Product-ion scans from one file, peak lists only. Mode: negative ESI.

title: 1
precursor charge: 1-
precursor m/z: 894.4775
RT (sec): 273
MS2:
78.9577;802, 196.1062;769, 301.0051;999, 653.3191;571

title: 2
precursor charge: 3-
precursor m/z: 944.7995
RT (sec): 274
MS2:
301.0051;855, 301.0387;999, 312.1892;842, 447.0812;684, 871.7802;642, 1077.6089;695

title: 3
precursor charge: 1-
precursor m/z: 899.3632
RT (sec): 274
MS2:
78.9577;430, 96.0076;251, 203.0824;293, 268.7567;294, 284.0675;282, 301.0163;999, 587.6762;289

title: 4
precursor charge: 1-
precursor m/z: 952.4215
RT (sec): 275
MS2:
78.9577;581, 96.0087;289, 116.9270;242, 133.9242;262, 301.0219;999

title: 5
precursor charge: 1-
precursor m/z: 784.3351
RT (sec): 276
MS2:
78.9577;999, 96.9681;217, 138.9795;215, 146.0600;116, 158.9230;148, 256.7094;123, 301.0219;297, 346.0537;195,
394.0820;158, 563.4608;118

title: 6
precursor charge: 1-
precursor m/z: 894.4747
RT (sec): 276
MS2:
78.9585;732, 113.1021;411, 121.0035;424, 253.8849;510, 301.0051;999, 436.8971;407, 601.7657;486

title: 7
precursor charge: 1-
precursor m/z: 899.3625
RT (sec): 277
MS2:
77.4200;247, 78.9577;312, 248.5128;287, 249.6353;260, 301.0163;999

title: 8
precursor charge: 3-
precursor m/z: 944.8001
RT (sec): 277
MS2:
208.0721;423, 301.0219;999, 490.2078;435, 774.4414;408, 2591.3586;507

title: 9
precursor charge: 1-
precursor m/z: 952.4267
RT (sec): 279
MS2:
78.9577;999, 127.0512;441, 128.0346;612, 169.0976;351, 284.8297;385, 300.0933;446, 300.9995;731, 301.0331;666,
306.1494;465, 358.8076;385

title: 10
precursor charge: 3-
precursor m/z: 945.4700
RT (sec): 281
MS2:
266.5660;292, 290.8477;248, 301.0051;437, 301.0387;339, 355.0721;291, 466.5934;299, 853.1021;319, 878.4780;728,
879.4852;999, 1860.5209;287

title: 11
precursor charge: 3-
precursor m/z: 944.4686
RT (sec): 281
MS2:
257.1958;139, 301.0219;345, 314.2183;104, 476.2850;104, 533.3109;144, 680.3572;122, 878.4774;999, 879.4852;279,
896.0969;121, 2308.1875;117

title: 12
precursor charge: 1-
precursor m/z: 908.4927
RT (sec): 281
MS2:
64.0611;262, 78.9577;544, 129.9072;301, 142.1859;272, 145.0759;304, 186.0556;292, 196.1091;588, 301.0219;999,
355.3092;367, 718.9200;417

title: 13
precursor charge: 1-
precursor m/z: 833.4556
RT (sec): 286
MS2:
78.9577;999, 107.1188;333, 152.9946;823, 169.0976;350, 222.1240;435, 226.0235;289, 279.2319;446, 283.2622;629,
301.0331;771

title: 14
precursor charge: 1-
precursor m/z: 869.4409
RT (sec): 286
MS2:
69.8846;513, 301.0331;999, 313.2995;609, 402.7119;461, 407.8710;466

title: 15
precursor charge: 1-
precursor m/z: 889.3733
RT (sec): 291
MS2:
65.9675;306, 78.9577;619, 143.0452;514, 254.0761;329, 301.0275;999, 480.9385;285

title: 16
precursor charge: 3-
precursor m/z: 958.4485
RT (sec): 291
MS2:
301.0051;999, 333.1571;493, 410.2424;922, 471.5227;427, 518.1591;440, 2607.5784;466

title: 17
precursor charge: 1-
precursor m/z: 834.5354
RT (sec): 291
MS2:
70.0656;180, 73.9935;179, 78.9577;781, 152.9942;821, 283.2636;999, 293.3397;198, 301.0275;473, 344.8887;186,
385.7511;216, 551.7436;188

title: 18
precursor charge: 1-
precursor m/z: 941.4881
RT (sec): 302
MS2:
78.9577;615, 83.9042;200, 130.0855;999, 141.0137;285, 171.7921;237, 301.0051;343, 301.0387;365, 568.1564;283

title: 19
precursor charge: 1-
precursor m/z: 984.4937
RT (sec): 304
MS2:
78.9577;711, 131.0174;366, 152.9966;443, 155.0465;448, 293.9339;380, 301.0107;999, 455.1450;407, 493.5573;347,
511.4258;395, 528.5959;347

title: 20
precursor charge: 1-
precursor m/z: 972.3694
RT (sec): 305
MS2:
78.9575;999, 96.9681;156, 128.0346;117, 152.9966;126, 156.8486;134, 158.9251;114, 301.0275;304, 495.8251;105,
587.9210;116, 844.1057;112

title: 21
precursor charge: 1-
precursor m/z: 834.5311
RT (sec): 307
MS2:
67.9236;112, 78.9576;892, 90.0095;120, 96.9691;240, 116.9283;164, 124.8734;105, 152.9947;787, 283.2623;999,
301.0163;444

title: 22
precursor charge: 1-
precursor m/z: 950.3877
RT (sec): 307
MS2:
78.9576;999, 96.9681;166, 158.9251;174, 283.2622;123, 300.9995;181, 301.0331;256, 305.8046;122, 339.0774;111,
917.6436;114, 943.8247;120

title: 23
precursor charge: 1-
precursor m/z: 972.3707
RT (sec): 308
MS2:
78.9579;999, 152.9946;139, 158.9251;206, 301.0331;140, 339.0707;134, 474.4159;102, 587.7068;112, 740.1771;95,
850.7796;118

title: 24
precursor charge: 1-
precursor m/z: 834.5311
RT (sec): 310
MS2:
78.9576;590, 96.9681;121, 116.9270;102, 152.9941;639, 283.2627;999, 284.2680;98, 301.0107;266, 328.3273;94,
421.5126;96, 461.5177;95

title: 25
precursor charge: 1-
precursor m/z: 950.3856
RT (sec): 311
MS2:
78.9578;999, 96.9681;107, 152.9946;177, 158.9251;115, 179.9182;96, 301.0051;185, 301.0387;98, 540.8874;95,
683.2814;104, 789.1068;98

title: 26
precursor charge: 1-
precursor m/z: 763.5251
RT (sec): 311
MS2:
78.9579;416, 92.8904;82, 116.9270;107, 152.9946;137, 181.1578;186, 224.7992;84, 225.1469;290, 242.1765;999,
301.0163;294, 406.8471;82

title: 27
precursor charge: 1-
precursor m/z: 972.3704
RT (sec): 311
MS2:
78.9578;999, 96.9681;170, 116.9270;116, 128.0331;80, 134.0457;104, 152.9946;102, 158.9251;144, 301.0219;251,
339.0774;113, 408.0037;98

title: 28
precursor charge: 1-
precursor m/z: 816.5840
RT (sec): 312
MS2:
59.0127;388, 78.9578;653, 132.9907;165, 152.9925;223, 255.2322;494, 279.2327;999, 301.0051;327, 301.0387;174,
316.0921;164, 688.1584;163

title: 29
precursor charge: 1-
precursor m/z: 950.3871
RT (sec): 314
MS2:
78.9578;999, 96.9681;142, 116.9270;107, 134.0457;87, 152.9946;111, 300.9995;92, 301.0331;124, 339.0774;124,
408.0125;94, 673.9445;80

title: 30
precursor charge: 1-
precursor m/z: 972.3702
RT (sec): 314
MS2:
78.9577;999, 96.9681;91, 116.9270;85, 128.0331;111, 134.0457;111, 158.9251;138, 272.9582;86, 301.0107;313,
339.0774;186, 708.1171;108

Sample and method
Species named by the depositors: Rattus norvegicus
MS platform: Thermo Q Exactive HF-X Orbitrap
Method: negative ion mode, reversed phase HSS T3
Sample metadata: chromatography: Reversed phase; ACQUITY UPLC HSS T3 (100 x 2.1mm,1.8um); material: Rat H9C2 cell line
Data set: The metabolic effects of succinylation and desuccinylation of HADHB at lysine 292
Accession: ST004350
